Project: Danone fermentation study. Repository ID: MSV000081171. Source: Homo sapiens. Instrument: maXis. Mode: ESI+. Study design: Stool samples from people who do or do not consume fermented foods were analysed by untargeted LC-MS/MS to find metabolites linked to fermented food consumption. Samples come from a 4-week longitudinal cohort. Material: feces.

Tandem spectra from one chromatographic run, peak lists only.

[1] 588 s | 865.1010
```text
226.950|100
362.933|16
430.910|19
566.893|17
841.576|20
860.913|26
861.265|21
861.602|17
863.582|29
865.101|97
```

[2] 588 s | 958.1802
```text
158.966|46
226.950|99
505.331|32
621.426|30
795.546|30
936.643|95
937.138|61
937.635|35
938.148|34
958.189|100
```

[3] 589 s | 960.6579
```text
505.340|1
936.632|3
937.136|3
937.642|2
938.149|1
957.161|3
957.667|4
958.172|4
958.683|3
960.663|100
```

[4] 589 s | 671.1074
```text
226.947|16
647.429|18
647.760|15
648.108|81
648.445|100
648.779|49
649.119|32
667.459|17
667.782|18
669.431|53
```

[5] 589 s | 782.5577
```text
226.953|70
389.249|46
409.266|57
447.289|61
467.311|60
496.332|55
505.333|46
612.920|50
779.524|55
782.566|100
```

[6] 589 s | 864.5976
```text
184.888|7
226.953|31
252.876|7
842.253|8
860.241|8
860.585|25
860.910|17
861.244|22
861.598|8
864.602|100
```

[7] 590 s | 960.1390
```text
87.045|2
226.950|4
930.632|2
936.640|6
937.140|6
937.639|4
957.164|6
957.667|5
958.186|8
960.144|100
```

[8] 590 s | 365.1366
```text
90.976|10
129.987|1
158.963|15
226.950|20
228.955|1
243.104|1
287.101|1
326.980|1
363.240|2
365.135|100
```

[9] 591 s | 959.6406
```text
226.954|5
563.382|1
936.638|7
937.138|7
937.654|6
938.147|2
938.650|2
957.154|7
957.665|5
959.640|100
```

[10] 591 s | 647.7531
```text
200.121|5
226.953|5
233.176|5
248.165|4
267.178|7
337.103|35
447.292|4
505.336|5
645.774|5
647.760|100
```

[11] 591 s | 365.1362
```text
90.977|17
92.976|1
142.943|1
158.963|18
184.890|2
226.952|13
243.093|2
355.726|1
363.243|1
365.136|100
```

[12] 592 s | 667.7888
```text
158.964|17
226.952|75
362.924|32
430.909|14
648.105|60
648.442|48
648.779|20
649.110|23
665.958|13
667.792|100
```

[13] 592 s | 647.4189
```text
117.092|5
200.120|4
226.949|5
337.110|28
447.301|5
505.370|4
632.424|7
641.431|4
645.447|4
647.427|100
```

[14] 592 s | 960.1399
```text
88.046|2
226.950|6
400.240|2
936.638|7
937.137|8
937.654|6
957.174|3
957.663|4
958.162|5
960.146|100
```

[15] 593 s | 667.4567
```text
90.976|8
158.963|13
226.952|32
362.930|15
430.914|9
647.428|3
648.114|12
648.447|9
648.778|5
667.455|100
```

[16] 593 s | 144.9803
```text
121.966|100
123.965|3
131.961|12
144.982|28
```

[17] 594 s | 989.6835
```text
226.951|17
362.926|5
379.926|5
498.895|5
959.646|10
960.134|7
960.654|7
987.208|10
987.708|7
989.689|100
```

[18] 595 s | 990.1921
```text
90.975|4
226.953|9
362.926|6
430.911|5
959.643|7
960.157|8
960.654|10
988.219|4
988.676|33
990.189|100
```

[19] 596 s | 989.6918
```text
226.950|7
337.117|2
959.644|3
960.143|6
960.682|4
961.172|2
986.677|2
987.211|5
987.709|4
989.689|100
```

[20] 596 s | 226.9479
```text
74.911|3
90.977|100
91.979|2
101.885|2
117.979|2
137.095|2
158.963|33
184.023|2
184.178|2
226.952|2
```

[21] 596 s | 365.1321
```text
90.977|18
92.980|1
158.965|13
159.958|2
226.951|14
227.954|1
231.052|1
280.236|1
363.251|2
365.137|100
```

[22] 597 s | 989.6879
```text
226.951|9
430.925|2
960.149|2
960.655|3
965.699|3
966.161|3
986.185|2
987.211|3
987.718|5
989.687|100
```

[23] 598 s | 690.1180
```text
666.785|8
667.122|17
667.452|80
667.789|100
668.126|67
668.384|9
668.458|50
686.452|23
686.794|12
687.126|8
```

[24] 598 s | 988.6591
```text
87.045|4
226.951|27
362.922|4
679.470|6
719.842|5
737.500|5
966.154|10
986.199|7
986.692|4
988.664|100
```

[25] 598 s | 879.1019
```text
158.964|10
226.950|21
270.981|7
337.098|7
835.064|8
845.596|7
855.602|7
856.091|15
861.778|7
879.095|100
```

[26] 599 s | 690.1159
```text
226.951|10
666.773|25
667.105|13
667.456|67
667.790|100
668.125|84
668.455|30
668.797|18
686.440|21
686.804|11
```

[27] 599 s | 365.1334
```text
90.977|11
158.963|14
163.000|1
226.954|19
227.957|2
228.954|2
298.980|1
362.237|1
363.235|2
365.135|100
```

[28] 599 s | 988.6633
```text
226.952|10
362.930|4
498.903|3
959.630|3
965.654|7
966.174|7
966.675|5
986.193|12
986.680|8
988.666|100
```

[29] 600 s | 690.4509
```text
158.963|8
226.952|7
666.773|15
667.100|13
667.455|100
667.790|100
668.124|65
668.463|38
668.793|13
687.128|8
```

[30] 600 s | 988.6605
```text
226.952|9
362.921|2
430.908|2
965.661|8
966.162|5
966.659|6
967.664|2
986.178|9
986.694|12
988.664|100
```

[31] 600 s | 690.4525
```text
226.948|10
666.778|15
667.109|18
667.455|90
667.793|100
668.127|51
668.454|29
668.799|14
686.811|7
687.117|8
```

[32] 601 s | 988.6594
```text
226.949|7
258.168|2
430.922|2
965.655|6
966.157|6
966.662|5
967.146|2
986.185|9
986.690|10
988.665|100
```

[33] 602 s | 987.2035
```text
87.045|55
117.092|53
226.952|100
362.924|49
795.542|46
937.143|40
965.668|59
966.161|90
966.662|95
987.201|77
```

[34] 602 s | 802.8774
```text
158.965|20
226.950|50
362.921|15
430.912|25
498.901|25
783.544|67
783.875|54
784.214|32
784.529|12
802.883|100
```

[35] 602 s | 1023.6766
```text
158.963|12
226.950|42
365.133|11
988.657|63
989.162|81
989.591|22
989.682|100
990.179|56
990.692|51
991.203|19
```

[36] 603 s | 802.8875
```text
158.967|17
226.952|70
362.923|21
430.912|28
498.903|33
783.544|89
783.875|56
784.211|70
784.535|19
802.880|100
```

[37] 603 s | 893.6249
```text
158.967|20
216.926|24
226.952|40
362.924|11
430.914|26
488.867|11
692.838|11
702.860|9
779.300|10
893.617|100
```

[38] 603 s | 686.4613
```text
158.965|13
226.950|27
667.116|13
667.455|100
667.688|6
667.791|79
668.126|36
668.459|16
668.795|10
683.445|7
```

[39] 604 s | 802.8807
```text
158.965|16
226.952|60
430.918|26
498.905|24
783.542|91
783.873|92
784.209|69
784.887|21
801.235|20
802.885|100
```

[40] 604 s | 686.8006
```text
226.949|22
666.781|18
667.116|16
667.459|96
667.794|100
668.124|60
668.452|14
683.443|15
684.475|13
686.799|58
```

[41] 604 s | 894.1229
```text
158.964|14
216.925|12
226.954|47
352.902|9
362.924|11
626.866|8
760.827|10
784.198|12
891.652|9
894.120|100
```

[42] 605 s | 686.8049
```text
90.976|5
226.948|17
666.772|14
667.100|7
667.454|100
667.788|70
668.120|28
668.459|19
669.372|5
686.798|71
```

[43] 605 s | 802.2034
```text
226.952|81
362.928|19
430.908|21
498.896|18
783.541|50
783.875|76
784.213|45
784.541|19
800.548|20
802.208|100
```

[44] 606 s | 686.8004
```text
158.964|6
226.951|18
666.768|15
667.107|9
667.453|81
667.791|83
668.127|27
668.460|15
668.781|9
686.801|100
```

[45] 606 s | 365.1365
```text
90.977|14
158.964|12
162.999|1
181.818|1
226.952|13
243.095|1
252.899|1
270.885|1
363.233|1
365.135|100
```

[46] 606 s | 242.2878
```text
90.976|100
106.950|37
107.969|35
109.100|39
111.115|42
140.119|50
175.920|40
182.164|39
182.202|39
240.194|37
```

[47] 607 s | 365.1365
```text
90.976|12
100.977|1
158.964|15
160.966|1
184.893|1
226.952|10
243.101|1
363.154|1
363.224|1
365.135|100
```

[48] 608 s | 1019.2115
```text
226.952|40
242.930|11
362.925|11
988.668|33
989.178|23
989.676|24
990.196|27
1017.533|10
1017.678|65
1019.213|100
```

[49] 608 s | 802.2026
```text
158.963|31
226.950|81
430.917|49
498.915|24
566.879|21
783.546|78
783.876|51
784.226|44
784.552|35
802.202|100
```

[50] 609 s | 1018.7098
```text
158.965|6
226.949|40
336.931|5
337.102|6
362.926|7
989.169|14
989.656|6
995.188|8
1016.716|7
1018.708|100
```

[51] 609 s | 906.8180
```text
158.960|25
226.951|100
362.928|44
430.915|62
498.904|33
566.896|18
634.871|16
702.868|24
902.622|24
903.119|18
```

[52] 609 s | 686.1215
```text
117.093|9
158.962|8
186.121|6
226.952|13
243.939|9
325.221|7
667.458|10
667.796|22
684.456|8
686.126|100
```

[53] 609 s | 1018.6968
```text
90.976|5
158.966|6
226.948|28
294.939|6
988.667|5
994.669|5
1015.214|11
1016.223|8
1016.710|16
1018.700|100
```

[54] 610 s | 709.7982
```text
365.136|63
366.140|16
667.458|12
686.130|37
686.459|41
686.800|100
687.133|44
687.472|50
687.805|25
688.821|12
```

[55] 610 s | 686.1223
```text
226.947|9
247.827|6
267.181|5
362.923|4
667.457|9
667.787|9
683.942|4
684.437|5
684.476|4
686.124|100
```

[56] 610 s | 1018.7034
```text
200.953|9
216.924|5
226.952|14
227.954|4
362.921|6
853.589|4
995.175|10
1016.235|7
1016.723|5
1018.697|100
```

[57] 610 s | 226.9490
```text
90.947|3
90.976|100
91.981|5
97.102|2
123.119|2
144.098|4
146.075|2
148.143|3
158.963|28
184.210|2
```

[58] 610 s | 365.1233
```text
90.977|100
158.963|62
162.011|6
184.885|9
226.948|93
227.949|8
243.094|5
279.173|5
298.965|7
363.249|16
```

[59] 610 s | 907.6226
```text
226.951|100
362.925|30
430.916|22
498.899|11
634.866|11
702.851|15
770.854|11
884.606|11
903.605|8
907.615|79
```

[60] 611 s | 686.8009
```text
117.092|1
215.144|2
226.952|2
447.293|1
505.329|1
667.449|2
684.456|2
684.815|1
685.151|2
686.801|100
```

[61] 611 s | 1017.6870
```text
158.965|13
226.951|20
336.925|5
989.682|6
994.683|10
995.193|13
995.696|6
1015.646|5
1015.716|6
1017.687|100
```

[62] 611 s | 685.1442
```text
87.046|39
186.128|26
226.948|100
235.159|31
331.208|43
419.956|28
662.451|27
670.781|28
679.462|28
682.125|30
```

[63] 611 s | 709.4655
```text
365.135|44
686.130|42
686.457|44
686.802|100
687.138|99
687.470|74
687.817|26
688.134|16
706.486|20
707.489|16
```

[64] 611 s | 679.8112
```text
117.089|25
226.952|19
267.182|16
337.105|35
365.136|100
366.144|35
496.329|14
676.789|81
677.122|83
677.412|88
```

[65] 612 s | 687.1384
```text
226.952|2
362.926|1
447.297|1
667.453|1
684.464|2
684.800|2
684.914|1
685.158|1
685.436|14
687.138|100
```

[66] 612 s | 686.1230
```text
226.948|10
247.827|5
496.342|5
563.390|5
667.474|5
668.137|6
679.461|6
683.120|5
684.440|8
686.126|100
```

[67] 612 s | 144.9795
```text
103.955|1
121.965|100
123.965|4
131.961|10
144.982|36
```

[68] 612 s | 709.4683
```text
226.953|20
365.134|31
366.136|12
686.114|17
686.457|15
686.798|100
687.136|53
687.464|37
687.809|41
705.799|11
```

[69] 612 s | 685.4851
```text
248.146|72
305.874|75
331.215|88
430.909|100
438.293|83
496.330|74
505.339|72
525.351|75
563.370|74
679.468|90
```

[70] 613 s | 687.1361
```text
99.080|1
226.953|2
362.927|1
438.287|1
667.458|1
667.796|2
684.797|1
685.141|2
685.434|11
687.135|100
```

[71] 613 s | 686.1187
```text
87.044|6
226.948|3
325.216|4
389.255|4
409.261|4
447.292|4
661.441|4
683.434|7
684.461|4
686.120|100
```

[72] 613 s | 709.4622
```text
226.950|27
365.140|22
686.123|26
686.465|29
686.798|91
687.140|100
687.475|40
687.812|21
705.805|11
706.479|11
```

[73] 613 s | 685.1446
```text
81.032|53
87.042|56
158.962|99
226.947|97
273.180|72
286.835|51
313.196|55
331.214|59
561.353|58
685.150|100
```

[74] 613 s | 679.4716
```text
117.089|25
226.948|34
337.105|76
362.921|21
365.137|93
366.138|53
676.791|41
677.130|68
677.403|100
677.457|62
```

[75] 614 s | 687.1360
```text
87.043|1
175.134|1
186.126|1
267.180|1
447.292|1
621.422|1
671.120|1
685.154|2
685.435|27
687.136|100
```

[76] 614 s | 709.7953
```text
365.132|23
686.116|21
686.449|13
686.799|84
687.136|100
687.470|65
687.799|28
706.138|10
706.469|10
707.485|12
```

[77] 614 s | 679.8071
```text
226.950|38
337.101|68
365.133|100
366.142|52
380.244|46
664.463|32
676.789|50
677.114|57
677.398|87
677.451|87
```

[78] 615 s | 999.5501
```text
158.962|2
226.949|5
337.105|100
338.108|21
339.111|3
430.908|2
685.439|17
686.445|7
687.443|2
999.560|2
```

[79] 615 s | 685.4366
```text
685.153|1
685.438|100
```

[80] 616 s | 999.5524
```text
226.951|3
337.104|100
338.109|21
339.110|4
341.226|1
685.437|16
686.436|8
687.444|1
999.557|1
```

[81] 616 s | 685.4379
```text
684.465|1
685.144|1
685.438|100
```

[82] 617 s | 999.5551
```text
226.951|3
337.105|100
338.109|20
339.112|3
341.233|1
362.920|1
430.909|1
685.436|19
686.441|8
687.450|2
```

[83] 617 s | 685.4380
```text
685.296|1
685.439|100
```

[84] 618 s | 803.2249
```text
136.112|5
158.963|5
226.952|12
362.925|3
430.916|4
498.903|3
800.891|3
801.241|3
801.576|6
803.222|100
```

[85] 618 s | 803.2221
```text
136.112|3
226.952|7
362.925|3
430.915|2
498.898|3
783.546|2
801.025|2
801.237|2
801.579|3
803.223|100
```

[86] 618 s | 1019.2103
```text
226.949|6
362.926|3
988.671|2
994.685|2
995.188|2
1015.709|4
1016.231|3
1016.720|4
1017.684|27
1019.213|100
```

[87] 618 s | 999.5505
```text
158.963|1
216.922|2
226.950|6
337.104|100
338.110|19
339.111|1
685.437|14
686.440|10
687.444|3
999.548|2
```

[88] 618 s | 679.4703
```text
99.083|20
226.950|37
365.136|100
366.142|18
409.267|20
439.204|23
607.397|17
663.460|35
664.465|25
677.418|75
```

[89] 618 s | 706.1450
```text
158.964|18
226.951|65
362.932|13
430.912|44
686.114|11
686.805|65
687.140|100
687.479|43
687.801|17
706.143|28
```

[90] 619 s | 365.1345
```text
90.977|13
158.965|21
226.906|1
226.951|23
227.955|2
243.103|1
295.083|1
363.161|1
363.235|1
365.136|100
```

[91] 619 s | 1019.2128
```text
158.963|2
226.952|5
995.175|2
1015.213|2
1016.224|3
1016.723|3
1017.233|2
1017.594|3
1017.684|29
1019.208|100
```

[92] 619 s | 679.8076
```text
158.968|27
226.951|30
337.105|70
338.112|33
365.133|100
467.311|40
495.261|31
663.448|29
677.408|75
677.467|30
```

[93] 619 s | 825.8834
```text
158.960|14
226.950|31
802.881|88
803.224|100
803.553|82
803.887|45
804.228|20
822.572|28
822.872|15
823.539|16
```

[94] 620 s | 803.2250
```text
158.968|1
226.952|4
362.923|1
430.915|3
498.901|2
783.551|1
800.550|1
801.237|3
801.573|6
803.225|100
```

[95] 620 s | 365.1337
```text
90.977|14
92.980|1
158.964|14
165.003|1
226.952|20
229.071|1
307.021|1
363.244|1
363.293|1
365.136|100
```

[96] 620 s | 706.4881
```text
158.963|17
226.951|59
362.930|36
365.135|29
430.915|45
686.807|100
687.142|96
687.471|56
687.807|33
706.485|53
```

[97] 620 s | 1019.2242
```text
226.951|6
355.282|2
362.925|2
430.908|2
988.667|2
989.157|2
995.688|2
1016.745|3
1017.685|13
1019.213|100
```

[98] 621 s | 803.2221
```text
158.964|1
226.954|5
362.927|2
430.912|3
498.900|3
566.890|1
783.544|1
801.226|2
801.569|2
803.225|100
```

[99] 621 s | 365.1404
```text
90.977|22
91.981|2
92.979|2
158.929|1
158.963|18
162.998|3
226.952|21
244.110|1
363.242|1
365.137|100
```

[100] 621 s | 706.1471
```text
158.964|38
226.951|100
362.929|30
365.134|22
430.916|49
686.805|58
687.142|60
687.473|28
687.815|20
706.149|76
```
